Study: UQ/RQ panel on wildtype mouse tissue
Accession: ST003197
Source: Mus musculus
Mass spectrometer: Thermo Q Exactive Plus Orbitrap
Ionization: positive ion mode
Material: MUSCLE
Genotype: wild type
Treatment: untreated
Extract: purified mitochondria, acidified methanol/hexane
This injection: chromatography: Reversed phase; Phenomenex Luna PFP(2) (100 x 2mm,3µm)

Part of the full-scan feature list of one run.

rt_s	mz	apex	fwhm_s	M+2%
250	686.536	8.3e4	18	-
250	633.491	7.3e4	4	-
250	780.581	7.0e4	12	-
250	635.479	6.7e4	4	-
251	620.436	1.4e5	20	-
251	709.507	7.1e4	14	-
251	665.464	7.1e4	14	-
251	744.583	6.3e4	14	-
251	606.472	5.7e4	12	-
251	628.500	1.3e5	15	-
251	796.622	1.1e5	3	-
252	896.553	3.0e5	2	-
252	998.664	6.8e4	2	-
252	974.656	6.7e4	3	-
253	751.571	6.8e4	9	-
253	934.570	1.2e5	6	-
253	856.519	1.0e5	11	-
253	678.477	9.9e4	15	-
253	619.459	8.4e4	10	-
253	612.504	8.2e4	15	-
253	616.469	6.8e4	20	-
253	964.628	5.7e4	2	-
254	632.395	4.1e6	2	-
254	615.369	3.0e6	2	11
254	702.215	1.8e6	2	52
254	660.425	1.7e6	2	-
254	637.348	1.7e5	2	-
254	680.478	1.6e5	15	-
254	653.329	1.3e5	2	-
254	706.521	1.2e5	13	-
254	683.405	1.1e5	3	-
254	735.546	1.1e5	4	-
254	648.481	1.0e5	12	-
254	793.586	9.3e4	10	-
254	822.607	7.6e4	11	-
255	607.391	8.5e5	2	-
255	662.008	2.3e5	10	-
255	677.501	1.1e5	4	-
255	653.453	1.1e5	2	-
255	764.559	1.0e5	12	-
255	772.628	6.9e4	4	-
255	780.603	6.2e4	4	-
255	603.966	1.2e5	14	-
255	707.531	6.1e4	9	-
256	691.028	2.2e5	10	-
256	603.454	1.6e5	12	-
256	623.385	1.5e5	2	-
256	868.681	6.7e4	6	-
256	640.543	5.8e4	8	-
256	880.639	5.5e4	7	-
256	661.512	2.5e5	10	-
256	962.631	1.4e5	5	29
256	600.468	7.5e4	10	-
257	632.484	2.2e5	12	-
257	656.511	1.6e5	4	-
257	824.654	8.1e4	10	-
257	601.468	6.6e4	5	-
257	701.410	6.1e4	9	-
258	689.513	5.7e4	7	-
258	690.528	2.9e5	10	-
258	702.540	6.3e4	28	-
258	787.461	5.5e4	4	-
259	682.456	6.5e5	3	-
259	710.488	5.3e5	2	-
259	666.437	3.4e5	2	-
259	608.555	7.1e4	4	-
259	738.505	6.0e4	3	-
259	619.412	9.2e5	2	-
259	647.421	4.6e5	2	-
259	636.441	1.8e5	4	-
259	649.421	6.3e4	4	-
260	695.444	1.7e6	2	-
260	712.470	1.4e6	2	-
260	740.500	8.7e5	2	-
260	719.548	3.2e5	10	-
260	748.569	3.0e5	9	-
260	621.435	8.4e4	14	-
260	688.526	5.6e4	9	-
260	650.555	5.5e4	5	-
260	692.033	5.2e4	10	-
261	777.590	2.7e5	8	-
261	729.420	1.5e5	18	-
261	773.447	8.1e4	18	-
261	634.448	7.2e4	10	-
261	642.212	6.1e4	2	-
261	679.450	8.8e6	2	12
261	724.506	2.5e6	2	13
261	776.233	1.6e6	2	61
261	701.429	1.6e6	2	-
261	697.476	1.3e6	3	-
261	641.367	2.6e5	30	-
261	718.414	2.3e5	4	-
261	806.610	2.1e5	7	-
261	766.513	1.9e5	4	-
261	612.610	9.5e4	22	-
261	614.623	8.0e4	12	-
261	686.399	7.7e4	20	-
261	709.500	7.5e4	12	-
261	607.386	7.3e4	4	-
261	934.611	6.9e4	7	-
261	717.543	6.0e4	6	-
261	602.432	5.8e4	12	-
261	897.728	5.8e4	9	-
261	895.724	5.4e4	15	-
262	662.431	1.9e5	2	-
262	835.632	1.7e5	7	-
262	904.634	7.5e4	3	-
262	628.508	6.3e4	9	-
263	864.652	1.1e5	8	-
263	684.543	7.4e4	6	-
263	615.481	7.3e4	11	-
263	655.494	7.0e4	2	-
263	711.436	1.9e5	2	-
264	614.474	1.0e5	7	-
264	893.689	7.1e4	5	-
264	808.663	7.5e4	2	-
265	627.418	1.2e5	4	-
265	782.661	1.0e5	6	-
265	730.556	5.6e4	2	-
265	894.175	5.4e4	7	-
265	643.532	5.3e4	4	-
266	822.645	1.3e5	5	-
266	800.665	1.1e5	7	-
266	627.414	1.1e5	5	-
266	886.621	1.0e5	3	-
266	709.510	8.1e4	3	-
266	802.599	7.3e4	4	-
266	647.423	5.6e6	2	-
266	726.484	1.3e6	2	-
266	703.410	6.7e5	3	-
266	623.387	4.7e5	2	14
266	710.453	4.5e5	4	-
266	698.450	1.5e5	2	-
266	828.628	6.6e4	4	-
267	649.404	3.6e6	2	-
267	694.460	1.1e6	2	-
267	671.384	4.5e5	2	-
267	722.493	3.5e5	3	-
267	699.422	1.3e5	5	-
267	750.516	8.0e4	2	98
267	613.433	7.4e4	2	-
267	715.404	5.6e4	2	-
267	666.429	3.7e5	4	-
267	707.440	9.0e4	2	-
267	669.410	5.6e4	4	-
268	725.462	7.6e4	4	-
269	644.496	6.8e4	8	-
269	635.380	1.5e5	2	-
269	864.709	5.6e4	4	-
269	716.231	5.6e4	2	-
270	850.252	9.4e5	3	71
270	639.383	6.1e5	2	-
270	738.486	5.1e5	4	-
270	860.608	2.8e5	2	-
270	893.581	1.9e5	3	-
270	743.439	1.4e5	4	-
270	650.540	9.6e4	4	-
270	678.589	7.2e4	8	-
271	712.469	6.7e5	3	-
271	888.640	5.8e5	4	23
271	740.498	3.3e5	3	-
271	695.446	2.9e5	4	-
271	652.558	2.3e5	4	52
271	717.425	1.9e5	3	-
271	637.400	1.6e5	2	-
271	766.522	1.6e5	6	-
271	680.607	1.3e5	7	-
271	614.479	1.1e5	4	-
271	612.518	6.0e4	9	-
271	835.586	6.7e5	3	-
271	684.556	4.2e5	3	-
271	655.475	1.4e5	4	-
271	910.743	7.8e4	7	-
271	629.564	6.0e4	4	-
271	851.572	5.3e4	3	-
271	887.650	5.3e4	4	-
272	830.636	1.9e6	3	-
272	634.542	1.5e6	2	-
272	686.557	7.7e5	3	39
272	832.657	6.0e5	4	-
272	639.495	4.4e5	3	-
272	691.512	3.3e5	4	-
272	617.514	3.0e5	2	-
272	810.702	2.8e5	4	-
272	833.671	2.4e5	6	-
272	962.776	2.4e5	2	-
272	856.651	2.3e5	4	-
272	806.652	2.2e5	4	-
272	858.668	1.7e5	5	-
272	824.662	1.7e5	6	-
272	816.624	1.3e5	5	110
272	992.727	1.3e5	3	-
272	672.538	1.3e5	4	-
272	757.624	1.2e5	4	-
272	615.585	1.1e5	5	-
272	800.649	1.1e5	3	-
272	662.566	1.1e5	4	-
272	794.688	1.0e5	9	-
272	750.657	9.6e4	7	-
272	742.465	9.0e4	4	-
